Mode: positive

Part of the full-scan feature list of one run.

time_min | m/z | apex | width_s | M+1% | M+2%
2.61 | 661.343 | 1.7e4 | 3 | - | -
2.61 | 594.315 | 1.7e4 | 2 | - | -
2.61 | 679.501 | 1.5e4 | 2 | - | -
2.61 | 587.183 | 1.5e4 | 2 | - | -
2.61 | 678.779 | 1.2e4 | 2 | 43 | -
2.61 | 587.312 | 1.2e4 | 2 | - | -
2.61 | 594.190 | 1.2e4 | 2 | 64 | -
2.61 | 642.341 | 1.2e4 | 2 | - | -
2.61 | 642.624 | 1.2e4 | 2 | - | -
2.61 | 594.564 | 1.1e4 | 2 | - | -
2.61 | 666.341 | 1.0e4 | 2 | - | -
2.61 | 587.062 | 9.5e3 | 2 | 64 | -
2.61 | 587.434 | 9.5e3 | 2 | - | -
2.61 | 791.744 | 9.3e3 | 3 | 69 | -
2.61 | 950.293 | 8.9e3 | 2 | - | -
2.61 | 749.224 | 8.8e3 | 2 | 119 | -
2.61 | 709.938 | 8.2e3 | 2 | - | -
2.61 | 782.243 | 8.0e3 | 2 | - | -
2.61 | 771.566 | 8.0e3 | 3 | - | -
2.61 | 749.729 | 7.8e3 | 2 | - | -
2.61 | 938.885 | 7.3e3 | 2 | - | -
2.61 | 939.086 | 6.9e3 | 2 | - | -
2.61 | 709.795 | 6.9e3 | 2 | - | -
2.61 | 666.484 | 6.9e3 | 2 | - | -
2.61 | 950.090 | 6.9e3 | 2 | - | -
2.61 | 798.571 | 6.4e3 | 2 | - | -
2.61 | 828.088 | 6.3e3 | 3 | - | -
2.61 | 710.230 | 6.0e3 | 2 | - | -
2.61 | 642.194 | 6.0e3 | 2 | - | -
2.61 | 939.284 | 5.6e3 | 3 | - | -
2.61 | 586.935 | 5.2e3 | 2 | - | -
2.61 | 652.809 | 3.1e4 | 2 | 64 | -
2.61 | 679.216 | 2.9e4 | 2 | - | -
2.61 | 671.347 | 1.3e4 | 2 | - | -
2.61 | 749.392 | 1.3e4 | 2 | - | -
2.61 | 448.192 | 9.1e3 | 2 | 65 | -
2.61 | 670.636 | 8.7e3 | 2 | - | -
2.61 | 642.768 | 7.9e3 | 3 | - | -
2.61 | 671.495 | 6.9e3 | 2 | - | -
2.61 | 938.682 | 6.2e3 | 2 | - | -
2.61 | 562.172 | 5.2e3 | 3 | - | -
2.63 | 383.897 | 2.6e4 | 2 | 65 | -
2.63 | 575.343 | 1.7e4 | 2 | 64 | -
2.63 | 608.311 | 7.7e3 | 2 | 59 | -
2.63 | 442.589 | 5.6e3 | 2 | 62 | -
2.63 | 608.319 | 6.9e3 | 3 | - | -
2.63 | 760.722 | 5.8e3 | 2 | - | -
2.63 | 118.064 | 5.6e3 | 4 | - | -
2.64 | 646.631 | 3.4e4 | 2 | - | -
2.64 | 565.930 | 2.8e4 | 2 | - | -
2.64 | 646.488 | 2.7e4 | 2 | - | -
2.64 | 566.056 | 2.6e4 | 2 | - | -
2.64 | 754.230 | 2.6e4 | 2 | 70 | -
2.64 | 320.125 | 2.3e4 | 2 | 18 | -
2.64 | 565.804 | 2.2e4 | 2 | 47 | -
2.64 | 754.070 | 2.1e4 | 3 | 115 | -
2.64 | 646.916 | 1.9e4 | 3 | - | -
2.64 | 566.182 | 1.8e4 | 2 | - | -
2.64 | 647.061 | 1.2e4 | 2 | - | -
2.64 | 677.500 | 1.1e4 | 2 | - | -
2.64 | 646.346 | 1.1e4 | 2 | - | -
2.64 | 677.638 | 1.1e4 | 2 | - | -
2.64 | 565.676 | 9.9e3 | 2 | - | -
2.64 | 566.301 | 9.6e3 | 3 | - | -
2.64 | 753.893 | 9.0e3 | 2 | 50 | -
2.64 | 904.877 | 8.9e3 | 2 | - | -
2.64 | 905.076 | 8.1e3 | 2 | - | -
2.64 | 790.247 | 7.9e3 | 3 | - | -
2.64 | 677.781 | 7.3e3 | 2 | - | -
2.64 | 904.678 | 7.1e3 | 2 | 24 | -
2.64 | 647.201 | 5.8e3 | 2 | - | -
2.64 | 790.077 | 5.8e3 | 2 | 122 | -
2.64 | 450.600 | 5.6e3 | 2 | 60 | -
2.64 | 790.579 | 5.5e3 | 2 | - | -
2.64 | 905.281 | 5.3e3 | 2 | - | -
2.64 | 566.426 | 5.3e3 | 2 | - | -
2.64 | 646.774 | 3.0e4 | 3 | - | -
2.64 | 246.170 | 1.4e4 | 1 | - | -
2.64 | 337.089 | 9.8e3 | 2 | 16 | -
2.64 | 483.939 | 8.1e3 | 2 | - | -
2.64 | 725.400 | 7.4e3 | 2 | 73 | -
2.64 | 363.206 | 7.0e3 | 2 | 42 | -
2.64 | 484.283 | 6.1e3 | 2 | - | -
2.64 | 592.938 | 6.1e3 | 2 | - | -
2.64 | 760.559 | 5.5e3 | 2 | 73 | -
2.65 | 390.803 | 7.8e3 | 2 | - | -
2.65 | 390.607 | 7.6e3 | 2 | - | -
2.66 | 393.208 | 5.2e4 | 2 | 14 | -
2.66 | 371.227 | 2.0e4 | 2 | 17 | -
2.66 | 593.709 | 9.3e3 | 2 | - | -
2.67 | 388.253 | 3.6e4 | 2 | 15 | -
2.67 | 593.906 | 1.5e4 | 3 | - | -
2.67 | 594.109 | 1.3e4 | 3 | - | -
2.67 | 571.098 | 1.1e4 | 3 | - | -
2.67 | 571.501 | 6.8e3 | 2 | - | -
2.67 | 666.846 | 9.6e3 | 2 | 103 | -
2.67 | 570.900 | 7.7e3 | 3 | - | -
2.67 | 599.390 | 6.0e3 | 2 | - | -
2.68 | 667.091 | 1.4e4 | 2 | 41 | -
2.68 | 699.357 | 7.7e3 | 2 | - | -
2.68 | 728.549 | 6.3e3 | 3 | - | -
2.68 | 728.214 | 1.1e4 | 2 | - | -
2.68 | 624.329 | 1.1e4 | 2 | - | -
2.68 | 728.052 | 1.0e4 | 3 | 108 | -
2.68 | 624.473 | 8.8e3 | 2 | - | -
2.68 | 624.187 | 8.6e3 | 2 | - | -
2.68 | 624.618 | 5.5e3 | 3 | - | -
2.69 | 272.183 | 1.4e4 | 3 | - | -
2.69 | 417.453 | 1.2e4 | 2 | - | -
2.69 | 450.251 | 9.1e3 | 2 | 51 | -
2.69 | 814.919 | 7.9e3 | 2 | 39 | -
2.69 | 377.146 | 5.6e3 | 2 | - | -
2.69 | 543.617 | 4.8e4 | 2 | 89 | -
2.69 | 617.363 | 1.4e4 | 2 | 29 | -
2.69 | 417.703 | 1.0e4 | 2 | - | -
2.69 | 215.125 | 9.4e3 | 3 | - | -
2.69 | 450.504 | 8.1e3 | 3 | - | -
2.69 | 556.265 | 7.5e3 | 2 | 95 | -
2.70 | 787.376 | 8.2e3 | 3 | - | -
2.70 | 778.139 | 5.5e4 | 2 | - | -
2.70 | 777.636 | 3.5e4 | 2 | 32 | -
2.70 | 147.091 | 1.3e4 | 4 | - | -
2.70 | 830.400 | 8.8e3 | 2 | - | -
2.70 | 830.601 | 8.6e3 | 2 | - | -
2.70 | 830.200 | 7.7e3 | 2 | - | -
2.70 | 787.120 | 5.9e3 | 2 | 127 | -
2.70 | 630.303 | 5.6e3 | 2 | - | -
2.70 | 688.341 | 5.4e3 | 2 | - | -
2.70 | 688.141 | 5.3e3 | 2 | - | -
2.71 | 758.976 | 4.3e4 | 2 | - | -
2.71 | 758.775 | 3.9e4 | 2 | 11 | -
2.71 | 759.170 | 3.4e4 | 3 | - | -
2.71 | 759.374 | 2.1e4 | 2 | - | -
2.71 | 758.574 | 1.9e4 | 2 | 56 | -
2.71 | 766.564 | 9.5e3 | 2 | - | -
2.71 | 947.959 | 8.3e3 | 2 | - | -
2.71 | 766.359 | 8.3e3 | 3 | - | -
2.71 | 766.763 | 7.4e3 | 2 | - | -
2.71 | 393.758 | 6.7e3 | 2 | 48 | -
2.71 | 793.187 | 5.7e3 | 2 | - | -
2.71 | 766.961 | 5.2e3 | 2 | - | -
2.71 | 948.460 | 1.7e4 | 3 | 63 | -
2.71 | 948.215 | 1.6e4 | 2 | 108 | -
2.72 | 346.197 | 8.8e3 | 2 | - | -
2.72 | 749.372 | 5.6e3 | 2 | - | -
2.72 | 516.307 | 1.5e4 | 2 | 49 | -
2.72 | 511.507 | 9.4e3 | 2 | 65 | -
2.72 | 511.756 | 9.1e3 | 2 | - | -
2.72 | 486.585 | 7.5e3 | 2 | - | -
2.72 | 583.699 | 7.5e3 | 2 | - | -
2.72 | 583.905 | 6.5e3 | 2 | - | -
2.72 | 640.329 | 5.4e3 | 3 | 66 | -
2.73 | 736.170 | 3.9e4 | 3 | - | -
2.73 | 736.365 | 2.8e4 | 2 | - | -
2.73 | 919.954 | 2.0e4 | 2 | - | -
2.73 | 736.570 | 1.6e4 | 3 | - | -
2.73 | 743.754 | 8.3e3 | 2 | - | -
2.73 | 736.163 | 3.8e4 | 3 | - | -
2.73 | 735.965 | 3.5e4 | 2 | 9 | -
2.73 | 919.700 | 2.0e4 | 2 | 79 | -
2.73 | 736.564 | 1.6e4 | 3 | - | -
2.73 | 622.799 | 1.5e4 | 2 | 22 | -
2.73 | 735.770 | 1.4e4 | 3 | 60 | -
2.73 | 920.453 | 1.0e4 | 2 | - | -
2.73 | 919.452 | 8.5e3 | 2 | - | -
2.73 | 743.553 | 8.0e3 | 2 | - | -
2.73 | 743.959 | 6.8e3 | 3 | - | -
2.74 | 735.763 | 1.5e4 | 2 | 57 | -
2.74 | 491.932 | 1.1e4 | 2 | 59 | -
2.74 | 413.883 | 1.2e4 | 2 | 59 | -
2.75 | 400.586 | 1.2e4 | 2 | 60 | -
2.75 | 432.280 | 5.2e4 | 2 | 16 | -
2.75 | 437.235 | 5.0e4 | 2 | 15 | -
2.75 | 300.199 | 2.1e4 | 2 | 34 | -
2.75 | 415.253 | 1.4e4 | 2 | - | -
2.76 | 599.389 | 4.5e4 | 2 | - | -
2.76 | 263.138 | 1.1e4 | 3 | - | -
2.76 | 688.773 | 6.2e3 | 2 | 66 | -
2.77 | 343.128 | 8.6e3 | 2 | - | -
2.78 | 397.227 | 4.0e4 | 2 | 36 | -
2.78 | 416.200 | 5.6e3 | 2 | 35 | -
2.78 | 583.310 | 5.2e3 | 3 | 54 | -
2.79 | 248.223 | 2.0e4 | 2 | - | -
2.79 | 442.928 | 1.5e4 | 2 | 65 | -
2.79 | 441.790 | 7.1e3 | 2 | 58 | -
2.79 | 663.883 | 6.2e3 | 2 | 29 | -
2.79 | 882.570 | 5.3e3 | 2 | - | -
2.79 | 328.223 | 9.1e3 | 2 | - | -
2.81 | 462.255 | 1.6e4 | 2 | 24 | -
2.81 | 443.606 | 6.3e3 | 3 | - | -
2.82 | 255.945 | 1.2e4 | 44 | - | -
2.82 | 429.480 | 7.5e3 | 2 | 58 | -
2.82 | 578.309 | 2.9e4 | 3 | 94 | -
2.82 | 433.982 | 1.5e4 | 2 | 47 | -
2.82 | 434.237 | 1.4e4 | 2 | - | -
2.82 | 429.729 | 6.7e3 | 2 | - | -
2.82 | 469.259 | 6.0e3 | 2 | - | -
2.82 | 177.953 | 5.8e3 | 17 | - | -
2.82 | 443.729 | 5.7e3 | 2 | - | -
2.83 | 231.907 | 5.8e3 | 4 | - | -
